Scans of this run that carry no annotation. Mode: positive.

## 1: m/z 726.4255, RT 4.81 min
| m/z | Relative |
| ---: | ---: |
| 112.0223 | 24 |
| 156.0854 | 27 |
| 207.1447 | 25 |
| 250.2043 | 23 |
| 303.1932 | 26 |
| 316.1746 | 36 |
| 325.1750 | 23 |
| 333.2022 | 26 |
| 348.1912 | 26 |
| 362.2022 | 32 |
| 375.1879 | 22 |
| 387.1996 | 29 |
| 397.1847 | 41 |
| 405.2645 | 24 |
| 428.1999 | 24 |
| 437.1948 | 52 |
| 451.2511 | 26 |
| 452.2650 | 25 |
| 477.1369 | 24 |
| 518.2975 | 43 |
| 550.3414 | 37 |
| 726.4194 | 999 |

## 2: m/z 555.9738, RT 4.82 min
| m/z | Relative |
| ---: | ---: |
| 194.0889 | 86 |
| 222.1239 | 132 |
| 233.0917 | 77 |
| 269.2004 | 117 |
| 270.2127 | 134 |
| 276.9898 | 86 |
| 291.1934 | 999 |
| 292.2092 | 112 |
| 303.0200 | 77 |
| 373.9360 | 109 |
| 382.0735 | 91 |
| 438.1871 | 86 |
| 448.0450 | 135 |
| 455.0170 | 85 |
| 484.0134 | 93 |
| 485.0162 | 101 |
| 490.9591 | 95 |
| 510.2546 | 80 |
| 520.0026 | 121 |
| 553.9443 | 111 |
| 553.9772 | 152 |
| 555.9680 | 189 |

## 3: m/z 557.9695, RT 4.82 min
| m/z | Relative |
| ---: | ---: |
| 233.0989 | 69 |
| 252.2073 | 84 |
| 254.1169 | 79 |
| 269.0579 | 69 |
| 272.0960 | 68 |
| 273.0982 | 68 |
| 289.1556 | 76 |
| 291.1934 | 999 |
| 292.1975 | 194 |
| 294.2998 | 69 |
| 313.0976 | 76 |
| 367.1625 | 82 |
| 371.0666 | 69 |
| 398.2180 | 68 |
| 401.2223 | 72 |
| 440.2726 | 77 |
| 461.0460 | 69 |
| 481.0750 | 69 |
| 543.4297 | 90 |
| 549.7813 | 69 |
| 555.3044 | 91 |
| 555.9684 | 184 |

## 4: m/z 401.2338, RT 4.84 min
| m/z | Relative |
| ---: | ---: |
| 143.0779 | 276 |
| 147.0715 | 261 |
| 148.1161 | 316 |
| 149.0233 | 422 |
| 152.0546 | 457 |
| 153.0592 | 397 |
| 161.0424 | 291 |
| 178.0668 | 999 |
| 234.0903 | 281 |
| 234.1259 | 261 |
| 260.1278 | 291 |
| 286.1226 | 351 |
| 300.1442 | 286 |
| 302.1232 | 281 |
| 313.1890 | 281 |
| 319.1520 | 266 |
| 354.1849 | 311 |
| 355.1931 | 261 |
| 371.7031 | 291 |
| 372.2023 | 582 |
| 386.2126 | 633 |
| 399.3113 | 281 |

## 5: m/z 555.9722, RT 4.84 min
| m/z | Relative |
| ---: | ---: |
| 97.0058 | 68 |
| 123.0362 | 72 |
| 128.0535 | 70 |
| 164.9274 | 82 |
| 191.0700 | 72 |
| 194.1128 | 72 |
| 203.1566 | 71 |
| 223.1163 | 81 |
| 248.0273 | 72 |
| 261.1575 | 75 |
| 289.1544 | 212 |
| 291.1948 | 999 |
| 292.1980 | 89 |
| 307.1183 | 67 |
| 330.1320 | 70 |
| 482.0063 | 78 |
| 485.0160 | 70 |
| 500.6966 | 68 |
| 517.9742 | 74 |
| 553.9438 | 86 |
| 553.9542 | 99 |
| 555.9678 | 237 |

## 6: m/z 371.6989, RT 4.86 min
| m/z | Relative |
| ---: | ---: |
| 121.0620 | 105 |
| 139.9900 | 91 |
| 151.0782 | 107 |
| 151.1124 | 97 |
| 169.0315 | 93 |
| 191.8985 | 105 |
| 209.1195 | 105 |
| 211.0598 | 107 |
| 239.1064 | 91 |
| 246.1214 | 91 |
| 248.1426 | 93 |
| 249.1814 | 95 |
| 273.1007 | 91 |
| 286.1594 | 91 |
| 291.1894 | 999 |
| 292.1912 | 264 |
| 313.1850 | 93 |
| 315.1602 | 101 |
| 325.1714 | 138 |
| 333.1503 | 101 |
| 365.2000 | 111 |
| 371.6945 | 845 |

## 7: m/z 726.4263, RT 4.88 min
| m/z | Relative |
| ---: | ---: |
| 316.1595 | 37 |
| 362.2071 | 9 |
| 363.2144 | 6 |
| 371.6908 | 5 |
| 387.1971 | 24 |
| 388.1959 | 8 |
| 397.1805 | 9 |
| 398.1851 | 6 |
| 405.2498 | 7 |
| 451.2589 | 12 |
| 526.2640 | 9 |
| 536.3019 | 7 |
| 547.3255 | 8 |
| 726.4192 | 999 |

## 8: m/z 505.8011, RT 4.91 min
| m/z | Relative |
| ---: | ---: |
| 121.0638 | 121 |
| 131.0891 | 88 |
| 188.0564 | 123 |
| 201.0992 | 75 |
| 211.0583 | 95 |
| 269.9199 | 85 |
| 283.0640 | 84 |
| 287.2347 | 72 |
| 309.2106 | 74 |
| 315.1782 | 74 |
| 362.6831 | 75 |
| 371.6945 | 999 |
| 372.1985 | 742 |
| 372.2306 | 88 |
| 373.1903 | 101 |
| 374.6989 | 74 |
| 392.2111 | 81 |
| 392.7237 | 72 |
| 450.0305 | 84 |
| 471.0689 | 82 |
| 485.1716 | 75 |
| 503.2607 | 131 |

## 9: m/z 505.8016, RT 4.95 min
| m/z | Relative |
| ---: | ---: |
| 137.0342 | 73 |
| 140.1480 | 72 |
| 173.0755 | 72 |
| 188.0480 | 153 |
| 203.1533 | 72 |
| 207.0986 | 70 |
| 224.1095 | 72 |
| 291.1900 | 80 |
| 312.1400 | 72 |
| 323.1332 | 78 |
| 349.1889 | 83 |
| 363.1877 | 89 |
| 369.1478 | 83 |
| 371.6945 | 999 |
| 372.1992 | 337 |
| 372.7027 | 83 |
| 375.7080 | 101 |
| 379.1841 | 92 |
| 402.2071 | 75 |
| 412.8662 | 80 |
| 462.2641 | 78 |
| 499.3077 | 80 |

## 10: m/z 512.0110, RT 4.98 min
| m/z | Relative |
| ---: | ---: |
| 112.0211 | 348 |
| 121.0638 | 176 |
| 143.0628 | 785 |
| 144.0605 | 109 |
| 154.0163 | 285 |
| 156.0136 | 121 |
| 187.9795 | 121 |
| 189.9776 | 181 |
| 247.1216 | 88 |
| 289.1674 | 91 |
| 294.1469 | 93 |
| 336.2274 | 99 |
| 339.1093 | 93 |
| 339.9607 | 116 |
| 362.6945 | 120 |
| 369.9464 | 113 |
| 371.6932 | 999 |
| 371.9453 | 112 |
| 372.1970 | 217 |
| 372.6958 | 115 |
| 392.7040 | 98 |
| 512.0059 | 283 |

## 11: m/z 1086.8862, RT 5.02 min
| m/z | Relative |
| ---: | ---: |
| 277.0057 | 80 |
| 446.0032 | 114 |
| 479.9939 | 126 |
| 481.9783 | 131 |
| 482.9888 | 109 |
| 483.9773 | 152 |
| 515.9559 | 154 |
| 517.9583 | 388 |
| 519.9586 | 186 |
| 551.9373 | 351 |
| 552.9290 | 187 |
| 553.9311 | 999 |
| 554.9359 | 242 |
| 555.9329 | 742 |
| 557.9208 | 305 |
| 558.9282 | 106 |
| 559.9275 | 187 |
| 561.0126 | 123 |
| 571.3182 | 85 |
| 573.4371 | 83 |
| 644.2167 | 80 |
| 727.4196 | 91 |

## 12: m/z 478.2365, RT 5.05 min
| m/z | Relative |
| ---: | ---: |
| 121.0990 | 34 |
| 143.0241 | 35 |
| 148.9724 | 37 |
| 153.0641 | 37 |
| 215.0765 | 34 |
| 217.0785 | 83 |
| 235.0925 | 65 |
| 236.0668 | 38 |
| 242.9724 | 38 |
| 249.1413 | 32 |
| 351.1311 | 34 |
| 352.1238 | 32 |
| 372.1907 | 34 |
| 408.7762 | 35 |
| 413.7001 | 42 |
| 414.6560 | 33 |
| 422.1058 | 35 |
| 428.1751 | 32 |
| 459.0310 | 56 |
| 459.2799 | 36 |
| 461.0365 | 50 |
| 478.2318 | 999 |

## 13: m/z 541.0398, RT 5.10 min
| m/z | Relative |
| ---: | ---: |
| 121.1362 | 94 |
| 134.0943 | 178 |
| 141.0756 | 84 |
| 147.0208 | 95 |
| 173.0282 | 175 |
| 188.0038 | 95 |
| 188.0531 | 999 |
| 189.0547 | 235 |
| 190.9681 | 94 |
| 211.0123 | 99 |
| 304.1675 | 149 |
| 407.7223 | 92 |
| 447.1855 | 88 |
| 463.0434 | 88 |
| 463.2661 | 94 |
| 515.2025 | 88 |
| 519.9885 | 97 |
| 520.5015 | 105 |
| 537.9774 | 202 |
| 538.9861 | 125 |
| 539.0359 | 182 |
| 541.0326 | 340 |

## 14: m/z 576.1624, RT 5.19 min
| m/z | Relative |
| ---: | ---: |
| 112.0198 | 169 |
| 149.0210 | 105 |
| 174.0288 | 65 |
| 187.9773 | 61 |
| 196.0403 | 66 |
| 235.1046 | 106 |
| 308.0589 | 81 |
| 312.2284 | 57 |
| 321.1689 | 75 |
| 353.2635 | 66 |
| 392.0977 | 67 |
| 407.2326 | 58 |
| 539.6552 | 59 |
| 540.1849 | 280 |
| 541.1826 | 63 |
| 542.1786 | 246 |
| 543.1875 | 71 |
| 544.1796 | 63 |
| 556.3435 | 59 |
| 563.7712 | 60 |
| 573.9787 | 72 |
| 576.1599 | 999 |

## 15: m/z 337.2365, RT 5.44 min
| m/z | Relative |
| ---: | ---: |
| 121.0640 | 76 |
| 133.0839 | 89 |
| 140.0493 | 122 |
| 159.1161 | 94 |
| 191.1059 | 100 |
| 207.0531 | 89 |
| 211.0790 | 107 |
| 211.2033 | 76 |
| 217.0541 | 89 |
| 229.1643 | 83 |
| 231.1753 | 83 |
| 237.1475 | 94 |
| 238.1569 | 76 |
| 252.9950 | 79 |
| 258.2704 | 74 |
| 279.1969 | 111 |
| 294.2122 | 79 |
| 295.1313 | 76 |
| 301.1762 | 105 |
| 313.1258 | 79 |
| 335.2139 | 218 |
| 337.2318 | 999 |

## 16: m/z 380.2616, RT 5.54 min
| m/z | Relative |
| ---: | ---: |
| 111.0785 | 76 |
| 121.0947 | 68 |
| 125.0601 | 89 |
| 141.0922 | 86 |
| 177.0321 | 89 |
| 190.0343 | 79 |
| 265.1060 | 69 |
| 271.1611 | 69 |
| 285.2183 | 86 |
| 299.1624 | 94 |
| 312.2002 | 89 |
| 312.8229 | 73 |
| 315.1894 | 79 |
| 320.1271 | 73 |
| 321.9851 | 73 |
| 333.0859 | 66 |
| 343.1940 | 68 |
| 357.1786 | 66 |
| 365.2430 | 78 |
| 367.2273 | 69 |
| 378.2328 | 164 |
| 380.2594 | 999 |

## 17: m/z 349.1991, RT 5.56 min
| m/z | Relative |
| ---: | ---: |
| 88.0450 | 51 |
| 106.0725 | 63 |
| 147.0787 | 66 |
| 201.0797 | 64 |
| 205.0018 | 57 |
| 209.0279 | 50 |
| 219.0937 | 55 |
| 223.1275 | 49 |
| 249.1067 | 75 |
| 250.1003 | 73 |
| 253.0833 | 59 |
| 279.1469 | 52 |
| 280.1686 | 51 |
| 281.9604 | 55 |
| 290.1772 | 59 |
| 309.1201 | 70 |
| 332.6682 | 63 |
| 333.2093 | 77 |
| 340.6619 | 60 |
| 347.2208 | 134 |
| 347.2527 | 51 |
| 349.1971 | 999 |

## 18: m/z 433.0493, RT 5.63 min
| m/z | Relative |
| ---: | ---: |
| 130.1635 | 90 |
| 133.0849 | 88 |
| 140.0563 | 189 |
| 141.0568 | 88 |
| 156.0780 | 112 |
| 162.0442 | 99 |
| 179.0797 | 94 |
| 221.9044 | 97 |
| 230.1113 | 97 |
| 281.1323 | 95 |
| 284.9024 | 94 |
| 359.0881 | 144 |
| 388.2276 | 125 |
| 395.0698 | 999 |
| 396.0732 | 339 |
| 397.0686 | 846 |
| 398.0724 | 172 |
| 399.0670 | 153 |
| 416.2503 | 92 |
| 431.0500 | 155 |
| 431.1027 | 92 |
| 433.0439 | 211 |

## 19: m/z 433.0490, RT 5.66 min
| m/z | Relative |
| ---: | ---: |
| 109.1051 | 67 |
| 178.0638 | 61 |
| 253.0901 | 62 |
| 264.1269 | 102 |
| 286.1671 | 63 |
| 370.2233 | 84 |
| 388.2336 | 102 |
| 392.8666 | 61 |
| 395.0718 | 901 |
| 395.1370 | 63 |
| 396.0731 | 271 |
| 397.0685 | 999 |
| 398.0739 | 94 |
| 399.0676 | 321 |
| 399.1113 | 72 |
| 399.1600 | 63 |
| 410.2061 | 65 |
| 410.9118 | 67 |
| 417.3354 | 71 |
| 431.0458 | 273 |
| 431.2696 | 65 |
| 433.0466 | 254 |

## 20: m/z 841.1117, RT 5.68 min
| m/z | Relative |
| ---: | ---: |
| 152.1471 | 36 |
| 263.1191 | 95 |
| 264.1209 | 36 |
| 285.1024 | 69 |
| 286.1051 | 38 |
| 351.7379 | 39 |
| 395.0733 | 930 |
| 396.0741 | 320 |
| 397.0691 | 784 |
| 397.1901 | 38 |
| 397.3072 | 41 |
| 398.0706 | 173 |
| 399.0646 | 83 |
| 431.0479 | 999 |
| 431.1069 | 37 |
| 432.0532 | 269 |
| 433.0457 | 990 |
| 434.0492 | 139 |
| 435.0415 | 175 |
| 436.0553 | 43 |
| 437.0326 | 49 |
| 825.4399 | 36 |

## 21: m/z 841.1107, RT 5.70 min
| m/z | Relative |
| ---: | ---: |
| 285.1031 | 54 |
| 395.0716 | 429 |
| 396.0721 | 99 |
| 397.0672 | 243 |
| 398.0721 | 51 |
| 399.0666 | 46 |
| 431.0485 | 999 |
| 432.0483 | 144 |
| 433.0455 | 933 |
| 434.0476 | 174 |
| 435.0428 | 334 |
| 436.0497 | 29 |

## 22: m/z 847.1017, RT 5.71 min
| m/z | Relative |
| ---: | ---: |
| 105.0705 | 140 |
| 323.1181 | 131 |
| 343.7214 | 101 |
| 395.0708 | 441 |
| 396.0758 | 187 |
| 396.8171 | 115 |
| 397.0687 | 999 |
| 398.0701 | 192 |
| 399.0678 | 669 |
| 400.0659 | 183 |
| 431.0437 | 269 |
| 432.0530 | 221 |
| 433.0454 | 842 |
| 434.0510 | 425 |
| 435.0432 | 547 |
| 436.0439 | 317 |
| 437.0403 | 204 |
| 438.0406 | 106 |
| 440.1902 | 117 |
| 441.1815 | 112 |
| 844.4664 | 143 |
| 845.4971 | 133 |

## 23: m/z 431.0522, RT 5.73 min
| m/z | Relative |
| ---: | ---: |
| 93.9237 | 57 |
| 140.0515 | 99 |
| 159.0206 | 62 |
| 161.0954 | 65 |
| 169.0991 | 59 |
| 177.0823 | 59 |
| 189.1052 | 62 |
| 232.1232 | 55 |
| 238.0987 | 57 |
| 248.0679 | 59 |
| 321.1461 | 68 |
| 388.2351 | 104 |
| 395.0713 | 999 |
| 395.1852 | 60 |
| 396.0725 | 213 |
| 397.0689 | 609 |
| 398.0692 | 177 |
| 399.0608 | 107 |
| 399.1118 | 61 |
| 412.1912 | 99 |
| 428.2478 | 78 |
| 431.0487 | 194 |

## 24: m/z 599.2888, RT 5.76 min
| m/z | Relative |
| ---: | ---: |
| 168.0523 | 112 |
| 171.1210 | 97 |
| 179.1086 | 95 |
| 239.0910 | 118 |
| 251.1932 | 116 |
| 298.2158 | 95 |
| 353.2130 | 91 |
| 374.1391 | 126 |
| 375.1638 | 116 |
| 388.2361 | 93 |
| 392.2228 | 95 |
| 413.1772 | 91 |
| 415.2430 | 151 |
| 466.3119 | 93 |
| 488.2113 | 120 |
| 499.5873 | 132 |
| 537.2661 | 116 |
| 571.2495 | 141 |
| 574.2618 | 93 |
| 587.8337 | 141 |
| 596.3080 | 93 |
| 599.2852 | 999 |

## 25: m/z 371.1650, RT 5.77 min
| m/z | Relative |
| ---: | ---: |
| 94.0664 | 79 |
| 149.0232 | 70 |
| 177.1193 | 63 |
| 182.1645 | 66 |
| 190.0121 | 63 |
| 216.0983 | 71 |
| 253.1182 | 62 |
| 293.1545 | 61 |
| 293.2078 | 138 |
| 304.0644 | 67 |
| 307.0901 | 53 |
| 307.1599 | 53 |
| 311.1106 | 57 |
| 317.0442 | 134 |
| 318.0470 | 58 |
| 326.0521 | 53 |
| 327.1898 | 59 |
| 329.2053 | 85 |
| 338.0695 | 66 |
| 368.2674 | 102 |
| 369.1887 | 58 |
| 371.1596 | 999 |

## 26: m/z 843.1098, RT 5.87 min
| m/z | Relative |
| ---: | ---: |
| 203.1598 | 24 |
| 285.1035 | 35 |
| 395.0718 | 326 |
| 396.0732 | 108 |
| 397.0699 | 381 |
| 398.0733 | 99 |
| 399.0668 | 96 |
| 400.0698 | 35 |
| 431.0480 | 645 |
| 432.0519 | 147 |
| 433.0457 | 999 |
| 434.0481 | 199 |
| 435.0435 | 345 |
| 436.0421 | 74 |
| 437.0364 | 48 |

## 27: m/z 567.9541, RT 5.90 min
| m/z | Relative |
| ---: | ---: |
| 54.0091 | 55 |
| 112.0213 | 102 |
| 117.0726 | 68 |
| 152.0087 | 62 |
| 212.0432 | 83 |
| 244.9685 | 54 |
| 258.0761 | 54 |
| 308.0614 | 61 |
| 359.0413 | 79 |
| 388.1943 | 55 |
| 398.9336 | 66 |
| 494.0045 | 104 |
| 495.9962 | 109 |
| 496.9967 | 86 |
| 529.9774 | 64 |
| 531.9689 | 188 |
| 533.9719 | 145 |
| 534.3286 | 54 |
| 534.9683 | 64 |
| 545.8036 | 64 |
| 565.9553 | 464 |
| 567.9500 | 999 |

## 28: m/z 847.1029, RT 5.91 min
| m/z | Relative |
| ---: | ---: |
| 229.1615 | 70 |
| 299.1199 | 54 |
| 303.1207 | 57 |
| 323.0005 | 68 |
| 324.0888 | 60 |
| 391.2235 | 63 |
| 395.0726 | 447 |
| 396.0753 | 119 |
| 397.0682 | 779 |
| 398.0731 | 262 |
| 399.0648 | 296 |
| 400.0644 | 61 |
| 431.0487 | 282 |
| 432.0505 | 152 |
| 433.0460 | 999 |
| 434.0495 | 356 |
| 435.0409 | 722 |
| 436.0466 | 350 |
| 437.0380 | 132 |
| 438.0445 | 78 |
| 440.1853 | 70 |
| 442.2003 | 65 |

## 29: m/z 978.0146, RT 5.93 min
| m/z | Relative |
| ---: | ---: |
| 395.0719 | 228 |
| 396.0757 | 68 |
| 397.0701 | 197 |
| 431.0492 | 224 |
| 432.0482 | 73 |
| 433.0445 | 254 |
| 435.0407 | 66 |
| 493.9996 | 215 |
| 495.9963 | 327 |
| 496.9985 | 79 |
| 497.9950 | 150 |
| 529.9738 | 167 |
| 531.9731 | 219 |
| 533.9709 | 180 |
| 534.9690 | 60 |
| 565.9537 | 449 |
| 566.9559 | 92 |
| 567.9512 | 999 |
| 568.9545 | 202 |
| 569.9459 | 802 |
| 570.9484 | 124 |
| 571.9443 | 306 |

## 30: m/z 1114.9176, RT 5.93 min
| m/z | Relative |
| ---: | ---: |
| 436.0392 | 32 |
| 493.9983 | 142 |
| 495.0035 | 34 |
| 495.9945 | 154 |
| 496.9980 | 46 |
| 497.9943 | 81 |
| 529.9755 | 120 |
| 531.9747 | 323 |
| 532.9744 | 59 |
| 533.9698 | 194 |
| 534.9734 | 45 |
| 535.9678 | 55 |
| 565.9542 | 380 |
| 566.9559 | 106 |
| 567.9517 | 999 |
| 568.9531 | 226 |
| 569.9474 | 802 |
| 570.9495 | 204 |
| 571.9443 | 365 |
| 572.9491 | 60 |
| 573.9418 | 74 |
| 574.9426 | 25 |

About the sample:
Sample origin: Cyanobacteria
Mass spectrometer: maXis
Preparation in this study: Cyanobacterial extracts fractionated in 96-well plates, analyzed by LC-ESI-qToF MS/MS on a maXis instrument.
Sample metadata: method: LC-ESI-qToF MS/MS, maXis
Data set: Cyanobacteria
MassIVE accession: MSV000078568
